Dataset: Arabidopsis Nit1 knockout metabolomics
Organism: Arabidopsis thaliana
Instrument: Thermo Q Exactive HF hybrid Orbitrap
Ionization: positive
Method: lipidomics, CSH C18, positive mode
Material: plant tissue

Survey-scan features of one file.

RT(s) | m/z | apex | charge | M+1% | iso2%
285 | 706.5381 | 1.1e6 | 1 | 44 | -
285 | 718.5180 | 9.4e5 | - | - | -
285 | 569.4360 | 5.0e6 | 1 | 35 | 10
285 | 754.5387 | 4.4e6 | 1 | 54 | -
285 | 185.1328 | 3.9e6 | - | - | -
285 | 185.3781 | 2.7e6 | - | - | -
285 | 599.5033 | 2.6e6 | 1 | 46 | -
285 | 185.3835 | 1.7e6 | - | - | -
285 | 855.5808 | 9.9e5 | - | - | -
285 | 643.5292 | 9.2e5 | - | - | -
285 | 773.5788 | 8.5e5 | - | - | -
286 | 141.0006 | 3.6e6 | - | - | -
286 | 854.5763 | 2.0e6 | - | - | -
287 | 641.5147 | 2.2e6 | 1 | 50 | -
287 | 578.5195 | 1.5e6 | - | - | -
287 | 989.6183 | 1.3e6 | 1 | 58 | -
287 | 837.5490 | 1.2e6 | 1 | 68 | -
287 | 704.5191 | 9.1e5 | 1 | 43 | -
287 | 461.3632 | 6.5e5 | - | - | -
288 | 762.5046 | 4.0e6 | 1 | 42 | -
288 | 903.5644 | 2.9e6 | 1 | 63 | 22
288 | 156.1133 | 7.6e5 | - | - | -
288 | 841.5241 | 4.7e5 | - | - | -
288 | 324.2173 | 3.0e6 | 1 | 24 | -
288 | 923.5157 | 2.6e6 | 1 | 88 | 37
288 | 909.5388 | 2.6e6 | 1 | 76 | 29
288 | 799.5342 | 2.0e6 | 1 | 44 | 16
288 | 760.5948 | 1.8e6 | 1 | 47 | 13
288 | 236.1679 | 1.7e6 | - | - | -
288 | 692.5150 | 1.0e6 | - | - | -
288 | 937.5873 | 1.0e6 | 1 | 39 | 11
288 | 824.5805 | 8.7e5 | - | - | -
288 | 673.4816 | 8.5e5 | - | - | -
288 | 887.5694 | 8.2e5 | 1 | 48 | -
288 | 350.2547 | 7.3e5 | - | - | -
288 | 281.1653 | 6.5e5 | - | - | -
288 | 712.4925 | 6.0e5 | 1 | 29 | -
288 | 797.5199 | 6.0e5 | 1 | 56 | -
288 | 892.6082 | 5.9e5 | - | - | -
288 | 300.1449 | 9.0e5 | - | - | -
288 | 436.3426 | 6.3e5 | 1 | 36 | -
288 | 214.0742 | 6.0e5 | - | - | -
289 | 395.3676 | 8.5e5 | 1 | 33 | -
289 | 160.0230 | 5.3e5 | - | - | -
289 | 700.5737 | 4.2e6 | 1 | 38 | 14
289 | 787.5341 | 4.1e6 | 1 | 46 | 12
289 | 773.5187 | 1.6e6 | 1 | 56 | 15
289 | 603.5355 | 1.4e6 | 1 | 48 | -
289 | 722.5557 | 1.3e6 | 1 | 49 | 9
289 | 880.5926 | 1.1e6 | 1 | 42 | -
289 | 695.4641 | 9.5e5 | 1 | 44 | -
289 | 603.4999 | 5.5e5 | - | - | -
289 | 187.0578 | 5.3e5 | - | - | -
289 | 863.5661 | 4.6e5 | - | - | -
290 | 864.5888 | 2.5e6 | 1 | 52 | 18
290 | 883.5383 | 1.8e6 | 1 | 57 | -
290 | 301.1411 | 1.2e6 | 1 | 20 | -
290 | 366.2644 | 1.2e6 | 1 | 27 | -
290 | 206.0896 | 9.1e5 | - | - | -
290 | 478.3898 | 6.2e5 | 1 | 33 | -
290 | 494.5668 | 5.8e5 | 1 | 38 | -
290 | 921.5714 | 5.1e5 | 1 | 60 | -
290 | 724.4900 | 4.7e5 | 1 | 60 | -
291 | 411.3627 | 3.5e6 | 1 | 32 | 4
291 | 214.0803 | 1.3e6 | - | - | -
291 | 159.0305 | 9.3e5 | - | - | -
291 | 744.5624 | 2.4e6 | - | - | -
292 | 723.5186 | 5.2e6 | 1 | 41 | 11
292 | 745.5005 | 3.7e6 | 1 | 38 | 11
292 | 747.6086 | 1.9e6 | 1 | 58 | -
292 | 749.5183 | 9.5e5 | 1 | 47 | -
292 | 192.6391 | 5.3e5 | - | - | -
292 | 188.0550 | 5.1e5 | - | - | -
292 | 944.6474 | 4.9e5 | - | - | -
292 | 766.5377 | 4.6e6 | 1 | 48 | -
292 | 908.6322 | 1.6e6 | 1 | 48 | 16
292 | 131.1625 | 1.3e6 | - | - | -
292 | 913.5879 | 1.2e6 | 1 | 51 | 17
292 | 200.0740 | 6.9e5 | - | - | -
292 | 793.5640 | 6.8e5 | - | - | -
292 | 695.6145 | 5.9e5 | 1 | 44 | -
292 | 214.1056 | 4.6e5 | - | - | -
293 | 613.2666 | 4.3e6 | 1 | 35 | 10
293 | 891.5644 | 3.7e6 | 1 | 55 | 19
293 | 425.8019 | 2.9e6 | 2 | 57 | -
293 | 368.2351 | 6.6e5 | 1 | 31 | -
293 | 424.2978 | 5.4e5 | - | - | -
293 | 258.0980 | 4.7e5 | - | - | -
293 | 951.6024 | 4.4e6 | 1 | 58 | 24
293 | 604.4951 | 2.3e6 | 1 | 38 | -
293 | 159.0112 | 5.9e5 | - | - | -
293 | 416.3652 | 5.8e5 | 1 | 20 | -
293 | 923.5176 | 5.2e5 | 1 | 84 | -
294 | 554.5151 | 4.6e6 | 1 | 36 | 8
294 | 885.5498 | 1.2e6 | 1 | 48 | -
294 | 869.5436 | 1.1e6 | 1 | 67 | 28
294 | 183.1353 | 8.7e5 | - | - | -
294 | 183.1406 | 5.9e5 | - | - | -
294 | 242.1209 | 5.3e5 | - | - | -
294 | 990.5779 | 5.0e5 | 1 | 43 | -
